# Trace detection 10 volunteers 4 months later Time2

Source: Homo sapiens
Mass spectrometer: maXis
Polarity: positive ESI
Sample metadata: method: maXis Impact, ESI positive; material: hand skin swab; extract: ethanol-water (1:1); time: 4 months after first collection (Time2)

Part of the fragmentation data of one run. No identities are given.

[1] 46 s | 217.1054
217.1051 [999]
157.0867 [124]
131.0017 [85]
193.0031 [79]
118.9637 [56]
154.0390 [54]
194.1272 [53]
196.0982 [51]
128.9833 [49]
126.9739 [48]
173.0569 [47]
115.0095 [46]
149.0072 [44]
193.9554 [40]
123.8714 [38]
173.1260 [36]
129.9813 [35]
189.0887 [28]
195.9673 [27]
158.0816 [26]
189.8804 [21]
193.9914 [19]
133.0163 [16]
189.0394 [13]

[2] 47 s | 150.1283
150.1277 [999]
132.0051 [118]
132.9566 [68]
98.0100 [65]
115.0031 [62]
132.0447 [61]
146.0341 [60]
137.0565 [58]
99.0035 [57]
131.0382 [53]
88.0451 [51]
130.9585 [49]
132.1020 [49]
110.1487 [48]
88.0134 [43]
116.9707 [42]
117.0460 [42]
129.1292 [41]
103.0562 [38]
136.1121 [33]
148.0298 [14]
97.9883 [13]

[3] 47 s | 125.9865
84.9605 [999]
101.0317 [543]
97.0136 [437]
90.0226 [368]
124.0287 [356]
92.0239 [331]
85.1211 [75]

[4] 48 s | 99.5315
88.0221 [999]
89.0057 [656]
78.9977 [605]
97.9961 [605]
80.0128 [525]
97.0272 [394]
90.0395 [353]
93.0519 [252]
88.0805 [192]

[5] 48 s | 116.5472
96.0339 [999]
114.0448 [568]
105.0395 [508]
93.0308 [456]
108.9653 [439]
97.1252 [267]
95.1000 [190]

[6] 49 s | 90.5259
88.0231 [999]
79.0206 [471]
81.5492 [127]

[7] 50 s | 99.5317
88.0240 [999]
79.0189 [246]
96.0220 [210]
87.0060 [193]
97.9920 [187]
91.0241 [178]
98.0058 [166]
79.0931 [59]
91.0734 [39]
97.0251 [24]

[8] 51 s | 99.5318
88.0226 [999]
87.0059 [399]
97.0309 [352]
97.0094 [310]
79.0170 [272]
87.9993 [225]
80.9929 [122]

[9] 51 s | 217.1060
217.1052 [999]
157.0824 [181]
191.0538 [87]
200.1427 [57]
207.0516 [56]
195.0067 [55]
192.9997 [52]
208.0838 [52]
163.0237 [51]
128.9773 [50]
113.0602 [48]
152.0370 [48]
165.9718 [48]
125.9820 [47]
133.0158 [45]
175.0302 [45]
193.0550 [45]
200.0723 [45]
211.0166 [42]
115.9802 [40]
173.0505 [37]
174.9933 [36]
209.0768 [36]
189.0361 [24]
158.0911 [20]
107.1260 [16]
156.9571 [16]

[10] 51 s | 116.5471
99.0429 [999]
105.0369 [952]
109.0378 [593]
96.0302 [546]
97.9948 [492]
114.9536 [445]
97.9683 [421]
115.0077 [382]
114.0677 [148]
114.0422 [47]

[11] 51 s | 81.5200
79.0154 [999]

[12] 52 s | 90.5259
88.0230 [999]
79.0169 [837]
87.0134 [302]

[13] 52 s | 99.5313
97.0317 [999]
79.0159 [947]
88.0205 [752]
77.0183 [741]
91.0335 [700]
87.0035 [669]
88.9980 [669]
96.0103 [649]
89.0431 [546]

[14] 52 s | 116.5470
114.0449 [999]
103.0014 [431]
96.9976 [379]
105.0372 [368]
97.9920 [316]
89.0243 [299]
96.0353 [299]
113.9636 [287]
87.0264 [281]
99.0434 [281]
106.9881 [103]
89.9393 [34]

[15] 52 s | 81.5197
79.0162 [999]
79.4652 [234]
79.1232 [203]

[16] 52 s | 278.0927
219.0574 [999]
233.0667 [260]
237.0680 [254]
124.0018 [234]
173.0436 [221]
112.9926 [218]
244.1935 [218]
189.0444 [208]
158.1312 [198]
221.0317 [195]
193.0385 [191]
237.0408 [188]
192.0636 [185]
115.0068 [181]
191.0590 [178]
232.9982 [178]
174.0469 [171]
231.0399 [171]
233.0984 [162]
236.0537 [162]
251.0046 [162]
241.0440 [155]
217.1081 [152]
220.0530 [152]
227.9465 [152]
123.0440 [148]
200.9996 [139]
163.1483 [132]

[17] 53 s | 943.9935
157.0794 [999]
531.8486 [946]
852.0231 [929]
339.0957 [911]
775.4971 [876]
438.2712 [841]
577.4490 [841]
649.8655 [806]
873.0059 [789]
661.5817 [771]
770.9425 [771]
551.2114 [736]
922.0114 [719]
437.2427 [701]
581.2045 [701]
539.2175 [683]
735.4478 [666]
559.9789 [648]
940.9685 [631]
923.0088 [578]
880.9683 [561]
628.6567 [543]
827.1634 [508]
901.9617 [473]
675.9046 [456]
285.0424 [421]
511.8994 [368]
465.0330 [350]

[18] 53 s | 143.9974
84.9576 [999]
143.9965 [743]
112.0278 [493]
121.0148 [462]
124.0195 [418]
133.0320 [350]
126.0880 [337]
97.1035 [331]
122.0177 [331]
104.0047 [319]
105.0332 [287]
88.0356 [281]
123.0219 [281]
130.9558 [244]
120.9842 [225]
122.1604 [225]
125.9865 [194]
103.9550 [181]

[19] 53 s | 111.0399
88.0216 [999]
96.0123 [890]
100.0309 [883]
79.0130 [678]
97.0095 [534]
97.0287 [465]
99.0093 [431]
100.0138 [417]
91.0298 [410]
109.0183 [404]
102.0323 [397]
106.0126 [397]
88.0035 [390]
83.0659 [383]
102.0463 [329]
99.9005 [294]
92.0275 [280]
91.9264 [260]
90.9786 [212]
87.8658 [205]
100.8716 [150]

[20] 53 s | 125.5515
84.9589 [999]
96.0338 [408]
117.1083 [298]
114.0423 [293]
115.0072 [288]
87.0989 [274]
86.9875 [240]
85.0237 [226]
104.0221 [226]
87.0803 [207]
86.8873 [183]
86.8743 [96]
87.0469 [62]

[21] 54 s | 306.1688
147.0775 [999]
175.0712 [763]
132.0997 [472]
306.1646 [404]
219.1328 [327]
129.0702 [309]
244.9812 [304]
286.0685 [286]
198.0621 [268]
201.0365 [263]
248.0905 [263]
137.1075 [259]
229.1111 [241]
288.1640 [241]
259.0648 [236]
173.1310 [232]
265.0608 [223]
262.1072 [218]
240.9824 [204]
263.9018 [204]
102.0544 [200]
168.0605 [195]
278.0634 [195]
176.0747 [186]
271.1575 [186]
220.0714 [177]
201.1173 [159]
288.1419 [154]

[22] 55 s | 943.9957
943.9896 [999]
941.4645 [358]
657.4479 [278]
689.1379 [274]
622.9322 [245]
458.8357 [228]
319.9578 [223]
334.1595 [223]
664.0062 [219]
941.0248 [198]
255.0540 [190]
453.9715 [185]
507.4835 [177]
737.9174 [173]
662.0640 [164]
369.8138 [160]
206.9288 [156]
866.9961 [148]
687.0289 [131]
522.8961 [122]
590.2848 [118]
901.9961 [114]
591.5039 [93]
829.8628 [84]
473.2021 [76]
754.0232 [72]
810.5523 [63]
562.5683 [25]

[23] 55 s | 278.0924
219.0519 [999]
227.0763 [573]
191.0678 [306]
237.0656 [302]
222.0926 [298]
239.0893 [280]
266.1829 [280]
276.2280 [280]
168.0529 [275]
192.0998 [258]
251.0807 [249]
166.0901 [244]
189.0372 [244]
185.0788 [226]
173.0481 [218]
220.0526 [218]
191.0228 [213]
207.0548 [213]
199.0240 [209]
209.0873 [209]
220.0980 [195]
237.0228 [191]
185.0409 [186]
192.0612 [186]
133.0161 [182]
197.0775 [173]
233.0658 [173]
115.0051 [169]

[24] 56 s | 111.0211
99.0140 [999]
97.0268 [719]
88.0242 [547]
79.0212 [431]
100.0366 [366]
91.0281 [276]
97.0095 [271]
101.0116 [263]
109.0214 [254]
107.0109 [241]
109.0422 [220]
102.0343 [121]

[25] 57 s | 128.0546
105.0387 [999]
114.0439 [641]
96.0326 [381]
115.0074 [366]
126.0515 [330]
110.9751 [271]
87.0268 [263]
110.0137 [260]
123.0497 [256]
117.0459 [236]
80.9967 [232]
106.0373 [212]
119.0005 [177]
117.0007 [114]

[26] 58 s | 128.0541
114.0453 [999]
105.0384 [990]
96.0338 [461]
96.9958 [233]
108.0435 [190]
79.0153 [172]
87.0307 [172]
117.0523 [166]
128.0563 [146]
115.0138 [141]
100.0418 [137]
99.0806 [125]
110.0149 [101]
115.8925 [90]
114.1295 [43]
126.0470 [43]
116.9425 [34]
115.0328 [31]

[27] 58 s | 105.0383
105.0381 [999]
105.1394 [638]
105.0048 [403]
105.0721 [193]

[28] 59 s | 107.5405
105.0396 [999]
96.0318 [538]
106.0289 [504]
88.0244 [324]
97.0192 [299]

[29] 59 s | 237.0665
219.0539 [999]
191.0605 [811]
237.0652 [695]
173.0480 [622]
194.0685 [521]
133.0481 [492]
164.9939 [492]
120.0774 [485]
193.0379 [485]
160.9835 [456]
154.0831 [449]
205.0320 [449]
133.0166 [442]
161.0149 [442]
220.0564 [442]
207.0116 [434]
209.0685 [420]
191.0268 [413]
145.0397 [405]
158.0887 [391]
195.0957 [355]
209.0262 [355]
112.9905 [348]
165.0860 [333]
191.0033 [319]
218.1768 [311]
109.1002 [304]
156.9672 [282]

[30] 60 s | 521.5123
507.4930 [999]
476.8885 [559]
444.4341 [447]
476.0371 [433]
391.2139 [426]
498.9690 [412]
157.0844 [384]
261.0287 [384]
495.5828 [370]
498.4787 [370]
511.0128 [370]
512.2148 [370]
498.5070 [363]
389.1971 [349]
429.2891 [342]
431.2954 [342]
443.1093 [342]
233.0377 [321]
255.0886 [321]
434.9237 [321]
242.9573 [314]
363.1043 [307]
263.0874 [300]
427.2709 [293]
507.9850 [293]
245.0278 [286]
274.1378 [272]
301.0916 [272]

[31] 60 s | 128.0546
105.0384 [999]
114.0438 [797]
96.0308 [510]
117.0473 [320]
87.0274 [257]
104.9700 [202]
88.0244 [184]
115.0058 [175]
110.0085 [151]
82.0604 [142]
113.0032 [142]
117.8610 [118]
95.9518 [112]
110.0502 [100]
116.9316 [72]
123.0418 [48]
114.0061 [30]
114.0720 [30]

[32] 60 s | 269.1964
229.1651 [999]
157.0857 [990]
117.0924 [946]
246.0818 [628]
77.0620 [592]
229.0054 [557]
249.0938 [548]
135.1006 [530]
153.1409 [530]
185.0081 [513]
211.2047 [513]
130.9991 [495]
147.0769 [477]
229.0416 [469]
223.2059 [442]
165.0578 [433]
247.0819 [433]
93.0306 [424]
111.1113 [424]
123.0749 [424]
99.0132 [416]
136.1048 [416]
215.1449 [416]
121.0214 [407]
191.0652 [398]
219.0125 [371]
132.0993 [362]
191.9506 [354]

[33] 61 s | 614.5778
154.0766 [999]
547.5471 [645]
433.8949 [538]
548.0496 [492]
249.9243 [453]
525.0181 [446]
470.8492 [430]
96.0337 [392]
193.0026 [369]
225.0024 [330]
478.2063 [323]
505.0959 [323]
556.5603 [307]
575.7811 [307]
239.1259 [300]
459.0951 [300]
115.0113 [284]
413.2648 [277]
444.1320 [277]
368.9488 [269]
299.9289 [254]
316.9704 [230]
482.0875 [230]
417.0929 [215]
337.1013 [207]
426.1403 [200]
307.1493 [192]
543.9509 [184]

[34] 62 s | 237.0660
219.0553 [999]
191.0583 [706]
173.0543 [598]
131.9759 [449]
203.0590 [413]
195.0957 [407]
171.0334 [395]
215.1449 [395]
158.9658 [389]
218.1063 [377]
171.0640 [365]
208.0294 [347]
134.9718 [329]
209.0612 [323]
191.0224 [293]
192.0940 [293]
230.9733 [275]
212.9727 [269]
158.0937 [257]
220.0505 [257]
163.0746 [251]
209.0177 [251]
211.0182 [251]
132.9769 [239]
193.0330 [239]
225.1816 [233]
178.1192 [215]
189.0034 [215]

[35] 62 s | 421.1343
305.0524 [999]
173.0472 [650]
191.0569 [620]
217.1023 [591]
287.0469 [455]
157.0816 [426]
241.0338 [390]
211.0606 [378]
171.0409 [367]
141.1662 [331]
201.0109 [331]
222.0181 [319]
206.0963 [313]
226.0216 [290]
217.8771 [284]
281.0213 [254]
289.0923 [248]
182.0424 [242]
357.1973 [242]
193.0574 [236]
195.0874 [236]
307.1444 [236]
362.0849 [236]
287.1228 [225]
193.1160 [213]
213.0657 [201]
289.1802 [201]
421.1302 [189]

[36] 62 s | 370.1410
254.0526 [999]
187.0331 [445]
370.1458 [423]
236.0526 [327]
207.0402 [270]
237.0684 [270]
157.0840 [266]
279.1694 [262]
255.0537 [249]
281.0947 [244]
321.0156 [244]
331.1111 [236]
191.0619 [227]
359.2502 [218]
370.1378 [218]
215.0369 [214]
321.0940 [214]
173.0506 [209]
189.0581 [192]
301.2125 [192]
112.9863 [188]
263.9986 [188]
331.0050 [179]
344.2275 [179]
191.1711 [175]
224.1286 [175]
237.1542 [175]
255.0887 [175]

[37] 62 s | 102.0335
79.0176 [999]
88.0218 [826]
97.0290 [470]
91.0271 [241]
84.9627 [186]
88.0972 [90]
83.0242 [77]
90.9196 [68]
79.0666 [43]

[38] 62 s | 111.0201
100.0153 [999]
88.0217 [856]
106.0157 [623]
79.0163 [476]
82.0243 [476]
97.0100 [323]
91.0289 [319]
97.0275 [319]
99.0152 [281]
102.0302 [266]
98.0117 [262]
99.0964 [247]
95.9479 [238]
100.9915 [138]
95.0106 [128]
87.0004 [100]

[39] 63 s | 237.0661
219.0551 [999]
237.0665 [741]
224.1525 [603]
191.0642 [502]
209.0281 [474]
209.0328 [387]
154.0782 [364]
146.0914 [331]
193.1077 [322]
196.1006 [313]
220.0587 [304]
213.0337 [295]
102.0141 [281]
191.0253 [281]
173.0480 [276]
229.1501 [276]
187.0276 [272]
115.0007 [267]
189.0051 [267]
214.1069 [267]
117.0049 [262]
138.9968 [262]
196.0058 [262]
144.0826 [253]
148.9729 [249]
180.1115 [244]
190.0226 [244]
158.0837 [235]

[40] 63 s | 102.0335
79.0169 [999]
88.0224 [536]
91.0275 [314]
97.0293 [179]
100.0178 [150]
99.9501 [137]
84.9649 [132]
80.9966 [125]
89.1182 [55]
81.8856 [37]

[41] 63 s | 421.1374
305.0513 [999]
193.0561 [933]
157.0835 [384]
211.0680 [334]
157.1118 [268]
201.0645 [268]
215.0603 [256]
220.0564 [256]
241.0377 [252]
313.2011 [252]
359.2087 [248]
191.0575 [244]
217.1053 [244]
287.0371 [239]
287.0100 [235]
194.0471 [231]
289.0343 [231]
307.1060 [231]
178.9781 [223]
288.0565 [223]
289.1430 [223]
342.3102 [219]
159.0712 [215]
130.1577 [206]
173.0508 [202]
239.0152 [194]
307.1375 [194]
195.0902 [186]

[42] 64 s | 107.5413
105.0381 [999]
84.0212 [404]
88.9530 [297]
84.9575 [274]
96.9918 [274]
105.1087 [77]
89.9487 [65]

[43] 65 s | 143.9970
125.9839 [999]
84.9588 [936]
143.9936 [531]
115.9588 [513]
122.0196 [432]
102.0161 [360]
115.0690 [360]
104.0139 [351]
117.9691 [351]
122.1340 [144]

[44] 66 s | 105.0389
79.0224 [999]
105.0405 [812]
88.0245 [801]
81.0163 [790]
84.9590 [714]
84.9759 [692]
96.9958 [505]

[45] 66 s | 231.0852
231.0840 [999]
115.9782 [485]
209.0654 [449]
146.9878 [408]
195.1042 [378]
210.0668 [367]
117.9411 [360]
209.0412 [337]
86.0969 [331]
163.0086 [325]
193.1078 [325]
154.0759 [319]
215.0166 [319]
179.9915 [307]
106.0659 [278]
215.0838 [272]
176.9737 [254]
200.1655 [254]
144.0779 [248]
186.9516 [230]
188.1167 [207]
216.0451 [183]
94.0740 [118]
221.2184 [112]

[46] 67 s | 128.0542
105.0389 [999]
96.0332 [547]
114.0452 [482]
117.0481 [346]
110.0100 [248]
108.0324 [192]
115.0061 [186]
87.0265 [160]
118.9874 [136]
106.9965 [130]
95.9909 [106]
123.0663 [83]
116.9663 [68]
128.0503 [59]

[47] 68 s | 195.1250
135.1038 [999]
150.0560 [905]
106.9430 [718]
154.0735 [687]
195.1243 [635]
138.0637 [624]
178.0902 [603]
135.0599 [593]
105.0334 [572]
135.0784 [572]
153.0525 [572]
154.9913 [572]
130.9651 [551]
97.0684 [510]
117.0954 [478]
142.9883 [458]
177.0930 [437]
193.0886 [427]
99.0490 [364]
176.0325 [323]
136.9282 [291]

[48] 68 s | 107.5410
105.0348 [999]
96.9958 [404]
86.0047 [93]

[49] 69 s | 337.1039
337.1065 [999]
220.0242 [549]
275.8808 [516]
127.0815 [508]
321.0195 [466]
295.2054 [425]
151.0964 [408]
296.1910 [408]
179.0289 [400]
157.0883 [391]
219.0599 [391]
277.1384 [391]
265.0072 [375]
334.9858 [366]
293.1743 [358]
309.0487 [341]
228.9877 [325]
315.1028 [325]
335.1643 [325]
251.0618 [316]
252.9954 [300]
282.1037 [300]
335.2226 [300]
293.0006 [291]
229.0841 [283]
153.0180 [241]
301.2129 [208]
250.2236 [200]

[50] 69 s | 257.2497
117.0911 [999]
85.1100 [672]
207.0520 [645]
182.0910 [609]
215.0197 [581]
233.1687 [563]
215.1919 [536]
201.9123 [527]
237.0656 [509]
155.1227 [490]
211.0662 [472]
221.1090 [472]
159.0638 [454]
226.0428 [445]
135.1200 [436]
192.0639 [436]
107.0850 [427]
181.0772 [427]
215.0518 [418]
83.0841 [381]
231.1310 [381]
113.1451 [318]
171.1293 [309]
115.0798 [209]
209.1219 [136]

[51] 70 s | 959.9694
959.9660 [999]
567.7866 [506]
557.4626 [450]
403.8680 [437]
691.9668 [418]
701.6332 [406]
957.9883 [393]
374.9136 [375]
538.4695 [368]
514.0635 [343]
773.0831 [312]
825.9739 [306]
157.0870 [300]
568.4459 [293]
575.8340 [293]
279.0000 [275]
570.9969 [269]
699.7735 [262]
940.9631 [250]
467.9305 [244]
677.9867 [231]
826.9751 [219]
642.8228 [212]
740.1351 [212]
937.8582 [206]
941.5145 [200]
307.0469 [181]
814.8750 [169]
